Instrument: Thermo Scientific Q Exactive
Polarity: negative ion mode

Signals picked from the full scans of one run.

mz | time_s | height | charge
297.243 | 168 | 9.2e5 | 1
361.259 | 169 | 1.7e7 | 1
375.275 | 169 | 5.5e6 | -
101.024 | 169 | 2.6e6 | -
155.001 | 169 | 1.4e6 | -
417.056 | 169 | 1.1e6 | -
227.201 | 169 | 1.0e6 | 1
390.053 | 169 | 1.0e6 | -
279.123 | 169 | 9.3e5 | 1
473.217 | 169 | 1.9e7 | -
263.628 | 169 | 7.1e6 | 2
413.196 | 169 | 1.7e6 | 1
95.952 | 169 | 1.6e6 | -
467.154 | 169 | 1.3e6 | -
528.262 | 170 | 4.0e6 | 1
474.220 | 170 | 5.4e6 | 1
389.531 | 170 | 3.5e6 | -
94.980 | 171 | 2.4e6 | -
119.017 | 172 | 1.8e6 | -
433.316 | 172 | 2.6e6 | 1
270.928 | 172 | 9.6e5 | -
268.930 | 172 | 9.4e5 | -
445.199 | 173 | 1.2e6 | -
514.283 | 174 | 5.8e7 | -
512.267 | 174 | 1.2e7 | 1
165.040 | 174 | 4.0e6 | 1
516.289 | 174 | 2.1e6 | -
87.008 | 174 | 3.1e6 | -
225.062 | 174 | 2.4e6 | 1
515.286 | 175 | 1.7e7 | -
461.248 | 175 | 2.4e6 | 2
516.278 | 175 | 1.4e6 | 1
491.358 | 175 | 1.3e6 | 1
115.076 | 175 | 1.3e6 | 1
144.045 | 176 | 6.9e6 | 1
121.029 | 176 | 4.2e6 | 1
158.061 | 176 | 2.9e6 | -
463.327 | 176 | 3.4e6 | 1
410.200 | 177 | 2.3e6 | 1
439.282 | 177 | 1.4e6 | 1
365.246 | 178 | 9.0e6 | 1
393.277 | 178 | 4.0e6 | 1
330.134 | 179 | 2.2e6 | 2
619.288 | 179 | 3.1e6 | -
524.277 | 180 | 2.0e6 | -
582.377 | 181 | 2.0e7 | 1
554.346 | 181 | 1.4e7 | 1
602.345 | 181 | 1.1e7 | 1
578.345 | 181 | 4.8e6 | 1
480.309 | 181 | 4.0e6 | 1
500.278 | 181 | 3.2e6 | 1
599.319 | 181 | 3.2e6 | 1
452.278 | 181 | 2.9e6 | 1
626.346 | 181 | 2.5e6 | 1
580.362 | 181 | 1.8e6 | 1
584.356 | 181 | 1.2e6 | 1
524.298 | 181 | 1.1e6 | 1
620.292 | 181 | 9.3e5 | -
174.056 | 181 | 9.1e5 | 1
578.301 | 181 | 4.7e6 | 1
556.321 | 181 | 8.9e5 | 1
558.333 | 182 | 8.4e6 | 1
530.301 | 182 | 6.3e6 | 1
554.302 | 182 | 2.1e6 | 1
172.040 | 183 | 1.8e6 | 1
179.038 | 183 | 9.1e5 | -
258.055 | 185 | 1.0e6 | 1
224.067 | 185 | 2.1e6 | 1
71.013 | 185 | 1.0e6 | -
92.928 | 188 | 1.2e6 | -
134.894 | 188 | 2.3e6 | -
173.004 | 189 | 9.4e5 | -
141.017 | 190 | 2.0e6 | -
85.999 | 190 | 1.9e6 | -
197.808 | 192 | 2.0e6 | -
195.811 | 192 | 1.6e6 | -
160.842 | 192 | 1.6e6 | -
162.839 | 192 | 1.5e6 | -
199.805 | 192 | 9.4e5 | -
514.283 | 202 | 2.2e6 | 1
840.574 | 202 | 2.2e6 | -
864.574 | 202 | 9.7e5 | 1
816.530 | 203 | 1.2e6 | 1
841.578 | 203 | 1.1e6 | 1
94.980 | 213 | 2.0e6 | -
126.905 | 225 | 1.3e6 | -
158.061 | 235 | 1.1e7 | 1
144.045 | 235 | 2.0e6 | 1
255.233 | 238 | 4.2e6 | 1
80.916 | 242 | 3.1e6 | -
78.919 | 242 | 2.7e6 | -
293.176 | 247 | 2.8e6 | -
89.024 | 249 | 1.0e6 | -
189.004 | 249 | 1.4e6 | -
117.019 | 249 | 9.0e5 | 1
248.997 | 252 | 8.3e6 | 1
101.024 | 254 | 1.6e6 | 1
157.123 | 256 | 1.3e6 | 1
555.272 | 259 | 1.0e6 | -
87.009 | 259 | 1.9e6 | 1
241.073 | 260 | 2.7e6 | 1
514.283 | 261 | 1.7e6 | 1
95.025 | 262 | 1.4e6 | 1
840.531 | 263 | 1.2e6 | 1
816.531 | 265 | 2.3e6 | 1
840.575 | 265 | 1.9e6 | 1
792.531 | 270 | 1.0e6 | 1
254.981 | 276 | 1.7e6 | 1
150.056 | 400 | 1.6e6 | 1
168.066 | 404 | 5.1e6 | -
204.043 | 405 | 1.3e6 | -
293.176 | 418 | 3.1e6 | 1
329.152 | 419 | 1.0e6 | 1
287.612 | 430 | 1.7e6 | 2
288.619 | 431 | 1.2e6 | 2
295.609 | 431 | 1.6e6 | 2
219.037 | 431 | 3.2e6 | -
582.377 | 431 | 2.2e6 | 1
554.346 | 431 | 1.8e6 | 1
296.617 | 431 | 1.2e6 | 2
602.345 | 431 | 1.1e6 | 1
514.284 | 432 | 2.1e7 | 1
558.333 | 432 | 2.0e7 | 1
530.301 | 432 | 1.5e7 | 1
578.301 | 432 | 1.0e7 | 1
554.301 | 432 | 4.8e6 | 1
480.309 | 432 | 4.1e6 | 1
599.319 | 432 | 4.0e6 | 1
619.288 | 432 | 3.0e6 | 1
452.278 | 432 | 2.9e6 | 1
512.268 | 432 | 2.8e6 | 1
500.278 | 432 | 2.5e6 | 1
602.301 | 432 | 2.1e6 | 1
556.317 | 432 | 1.7e6 | 1
221.034 | 432 | 1.0e6 | -
524.277 | 432 | 1.4e6 | 1
524.299 | 432 | 1.1e6 | 1
279.039 | 460 | 9.7e5 | -
462.989 | 463 | 1.5e6 | -
354.986 | 465 | 1.9e6 | -
330.481 | 466 | 1.8e6 | -
498.990 | 466 | 8.9e5 | -
355.984 | 466 | 1.8e6 | -
199.970 | 466 | 9.8e5 | -
464.986 | 467 | 1.0e6 | 1
197.973 | 467 | 4.3e6 | -
356.983 | 467 | 2.1e6 | -
193.979 | 467 | 6.8e6 | -
108.920 | 467 | 1.3e6 | -
144.970 | 468 | 3.5e6 | -
331.480 | 468 | 1.0e6 | -
301.982 | 468 | 2.2e6 | -
303.979 | 468 | 2.0e6 | -
299.985 | 468 | 9.9e5 | -
106.923 | 469 | 1.3e6 | -
89.969 | 469 | 4.6e6 | -
357.981 | 469 | 1.1e6 | -
327.486 | 469 | 9.8e5 | -
140.976 | 470 | 1.1e7 | -
142.973 | 470 | 1.1e7 | -
195.976 | 470 | 8.8e6 | -
70.946 | 470 | 8.0e6 | -
87.972 | 470 | 6.8e6 | -
72.943 | 470 | 5.8e6 | -
123.949 | 470 | 2.2e6 | -
248.979 | 470 | 2.1e6 | -
328.484 | 470 | 1.8e6 | -
250.976 | 470 | 1.4e6 | -
246.982 | 470 | 1.2e6 | -
74.940 | 470 | 1.1e6 | -
302.066 | 470 | 3.3e6 | 1
329.483 | 470 | 2.2e6 | -
125.946 | 470 | 2.2e6 | -
409.986 | 470 | 1.3e6 | -
304.063 | 471 | 1.0e6 | -
101.024 | 475 | 2.5e6 | 1
124.991 | 475 | 1.9e6 | -
94.925 | 477 | 1.2e6 | -
92.928 | 478 | 1.7e6 | -
144.012 | 478 | 3.2e6 | 1
100.022 | 478 | 3.1e6 | 1
319.139 | 480 | 9.2e5 | 1
303.146 | 480 | 2.1e6 | 1
157.036 | 481 | 1.0e6 | 1
129.019 | 482 | 1.2e6 | 1
139.984 | 482 | 1.3e6 | -
132.012 | 482 | 1.2e6 | -
235.072 | 482 | 9.2e5 | 1
122.975 | 483 | 1.5e6 | 1
261.055 | 483 | 1.8e6 | 1
160.842 | 483 | 1.5e6 | -
258.055 | 483 | 9.1e5 | -
182.930 | 484 | 3.3e6 | 1
226.996 | 484 | 2.3e6 | 1
134.047 | 484 | 1.3e6 | 1
162.839 | 484 | 1.5e6 | -
134.894 | 485 | 1.6e6 | -
210.949 | 490 | 1.0e6 | -
209.949 | 491 | 8.2e6 | -
211.946 | 491 | 1.2e6 | -
197.808 | 499 | 1.7e6 | 1
195.811 | 499 | 1.4e6 | -
155.001 | 503 | 1.8e6 | -
92.034 | 510 | 1.4e6 | -
89.024 | 511 | 1.4e7 | 1
103.040 | 513 | 1.3e7 | 1
189.040 | 520 | 1.0e7 | 1
160.842 | 526 | 4.7e6 | -
162.839 | 526 | 4.4e6 | -
197.808 | 526 | 3.6e6 | -
195.811 | 526 | 2.9e6 | -
199.805 | 526 | 1.6e6 | -
164.836 | 526 | 1.4e6 | -
281.099 | 534 | 1.2e7 | -
437.213 | 534 | 7.6e6 | 1
218.103 | 534 | 7.8e7 | 1
254.080 | 534 | 7.7e6 | 1
146.082 | 534 | 9.7e5 | -
282.102 | 535 | 1.2e6 | 1
204.085 | 536 | 1.3e6 | -
203.082 | 538 | 1.1e7 | -
164.071 | 546 | 6.7e7 | 1
147.045 | 546 | 2.7e6 | 1
130.134 | 552 | 1.1e6 | -
130.039 | 554 | 1.2e6 | -
160.061 | 555 | 3.1e6 | 1
137.035 | 557 | 8.9e5 | 1
146.966 | 559 | 3.8e6 | -
130.136 | 562 | 1.6e6 | -
130.041 | 562 | 1.4e6 | 1
349.080 | 563 | 1.8e6 | 1
201.025 | 564 | 2.3e6 | -
130.039 | 565 | 2.1e6 | 1
119.017 | 566 | 2.4e6 | -
126.905 | 567 | 1.6e6 | -
130.134 | 567 | 2.3e6 | 1
268.122 | 567 | 2.0e6 | 1
226.075 | 567 | 1.2e6 | 1
179.038 | 568 | 1.5e6 | -
146.045 | 571 | 3.3e6 | 1
128.035 | 571 | 8.7e6 | 1
337.044 | 572 | 6.5e6 | 1
187.072 | 572 | 2.5e6 | 1
237.091 | 572 | 1.7e7 | 1
360.071 | 572 | 2.9e6 | 1
231.098 | 572 | 2.2e6 | -
216.098 | 572 | 1.8e6 | 1
305.044 | 572 | 1.2e6 | 1
130.039 | 574 | 2.2e6 | -
134.894 | 575 | 4.2e6 | -
136.891 | 576 | 1.3e6 | 1
116.928 | 576 | 1.2e6 | -
94.980 | 576 | 1.5e6 | -
130.134 | 576 | 3.4e6 | -
212.090 | 578 | 2.0e6 | -
293.175 | 578 | 1.2e6 | -
130.087 | 578 | 2.4e8 | 1
131.084 | 578 | 9.1e5 | -
130.040 | 581 | 2.8e6 | -
130.134 | 585 | 2.7e6 | -
130.134 | 587 | 2.4e6 | -
130.135 | 593 | 1.9e6 | -
126.905 | 596 | 1.2e6 | -
130.039 | 596 | 1.9e6 | -
146.966 | 603 | 3.8e6 | -
130.135 | 603 | 1.7e6 | -
209.949 | 603 | 2.0e6 | 1
130.136 | 610 | 1.6e6 | -
271.004 | 610 | 1.4e6 | -
130.039 | 611 | 2.0e6 | -
126.003 | 614 | 2.0e6 | -
249.022 | 614 | 1.3e6 | -
124.007 | 615 | 4.5e7 | 1
130.040 | 615 | 1.6e6 | -
130.135 | 618 | 1.2e6 | 1
130.038 | 619 | 1.0e6 | -
148.043 | 626 | 6.9e6 | 1
176.092 | 651 | 3.4e6 | -
105.989 | 664 | 9.7e5 | -
146.966 | 665 | 4.3e6 | -
180.066 | 667 | 1.3e7 | 1
208.985 | 689 | 1.3e6 | -
141.017 | 694 | 1.3e7 | 1
201.025 | 694 | 5.3e6 | 1
121.029 | 694 | 2.2e6 | 1
222.134 | 695 | 1.4e6 | 1
123.963 | 698 | 1.2e6 | -
128.035 | 698 | 8.7e6 | 1
237.091 | 698 | 7.8e6 | 1
360.071 | 698 | 1.4e6 | 1
337.044 | 699 | 2.8e6 | 1
231.098 | 699 | 9.7e5 | 1
187.072 | 699 | 1.3e6 | 1
216.099 | 700 | 1.1e6 | -
125.006 | 700 | 1.2e6 | -
124.007 | 701 | 1.5e8 | 1
249.022 | 701 | 6.2e6 | -
79.957 | 701 | 3.5e6 | -
125.010 | 701 | 3.4e6 | -
116.071 | 702 | 8.5e7 | 1
124.052 | 703 | 1.2e6 | -
116.112 | 704 | 1.2e6 | 1
123.964 | 704 | 1.0e6 | -
310.091 | 705 | 1.6e6 | 1
116.031 | 705 | 1.0e6 | 1
119.976 | 708 | 2.2e6 | 1
379.145 | 708 | 1.9e6 | -
302.155 | 709 | 1.9e6 | 1
221.053 | 725 | 6.3e7 | 1
305.045 | 725 | 7.0e6 | -
222.046 | 725 | 1.7e6 | -
220.049 | 727 | 4.7e6 | -
245.043 | 728 | 1.4e7 | 1
185.076 | 731 | 9.2e7 | -
245.097 | 731 | 3.5e7 | 1
123.048 | 731 | 1.0e7 | 1
371.159 | 731 | 5.7e6 | -
244.094 | 731 | 2.8e6 | -
136.051 | 731 | 2.8e6 | -
154.062 | 731 | 2.1e6 | -
90.019 | 731 | 1.9e6 | -
92.034 | 733 | 2.3e7 | -
105.038 | 733 | 8.5e6 | -
149.055 | 733 | 6.6e6 | -
184.996 | 733 | 1.1e6 | -
91.031 | 733 | 1.0e6 | -
166.062 | 733 | 9.2e5 | -
248.071 | 734 | 1.9e7 | -
184.073 | 734 | 7.4e6 | -
89.043 | 734 | 1.3e6 | -
74.023 | 734 | 1.2e7 | -
118.041 | 734 | 1.1e7 | -
370.156 | 734 | 9.4e5 | -
167.065 | 735 | 1.1e7 | -
184.994 | 735 | 9.9e5 | -
185.155 | 736 | 9.6e5 | -
187.080 | 737 | 1.2e6 | -
247.068 | 737 | 1.6e6 | -
85.999 | 760 | 1.1e6 | -
94.030 | 761 | 5.1e6 | -
138.019 | 761 | 3.5e6 | 1
182.009 | 762 | 8.6e6 | 1
146.966 | 762 | 3.1e6 | -
165.019 | 763 | 1.6e6 | 1
245.043 | 766 | 8.1e6 | 1
145.014 | 771 | 1.6e7 | 1
159.030 | 771 | 9.1e5 | 1
184.025 | 773 | 4.4e6 | 1
96.045 | 774 | 3.3e6 | 1
140.035 | 774 | 6.9e6 | 1
126.905 | 778 | 1.7e6 | -
134.894 | 781 | 9.0e5 | -
115.003 | 784 | 9.4e6 | 1
105.989 | 790 | 9.5e5 | -
145.014 | 791 | 3.2e7 | 1
140.035 | 791 | 1.3e7 | 1
184.025 | 791 | 8.3e6 | 1
101.024 | 791 | 7.2e6 | 1
96.045 | 791 | 6.5e6 | 1
167.997 | 794 | 1.8e6 | 1
108.012 | 794 | 1.7e6 | 1
348.087 | 794 | 1.6e6 | 1
115.003 | 797 | 1.2e7 | 1
71.013 | 797 | 1.3e6 | 1
195.051 | 799 | 4.4e6 | 1
146.966 | 799 | 2.9e6 | -
201.071 | 799 | 1.5e6 | -
203.028 | 799 | 9.1e5 | 1
118.051 | 800 | 3.8e7 | 1
251.070 | 803 | 3.9e6 | 1
164.038 | 804 | 2.1e6 | -
201.025 | 808 | 2.3e6 | 1
144.077 | 808 | 1.5e6 | 1
131.035 | 808 | 1.1e6 | 1
188.056 | 809 | 2.2e7 | 1
144.066 | 809 | 1.2e6 | -
161.045 | 810 | 1.5e6 | 1
73.029 | 810 | 1.5e6 | 1
117.019 | 811 | 1.5e7 | 1
152.002 | 811 | 4.0e6 | 1
147.030 | 812 | 6.1e6 | 1
320.092 | 812 | 1.7e6 | 1
88.040 | 812 | 1.3e6 | -
288.109 | 812 | 1.1e6 | 1
129.019 | 812 | 9.2e5 | -
166.014 | 813 | 2.9e7 | 1
122.024 | 813 | 8.0e6 | 1
87.009 | 813 | 1.1e6 | 1
74.024 | 815 | 1.4e7 | 1
304.061 | 815 | 4.4e6 | 1
145.062 | 816 | 3.7e7 | 1
103.003 | 816 | 2.6e6 | 1
182.009 | 818 | 1.3e7 | 1
94.030 | 818 | 9.0e6 | 1
138.019 | 818 | 6.4e6 | 1
127.051 | 818 | 2.6e6 | 1
403.555 | 818 | 1.9e6 | 2
288.120 | 819 | 5.5e6 | 1
133.063 | 819 | 1.9e6 | 1
146.101 | 819 | 1.3e6 | 1
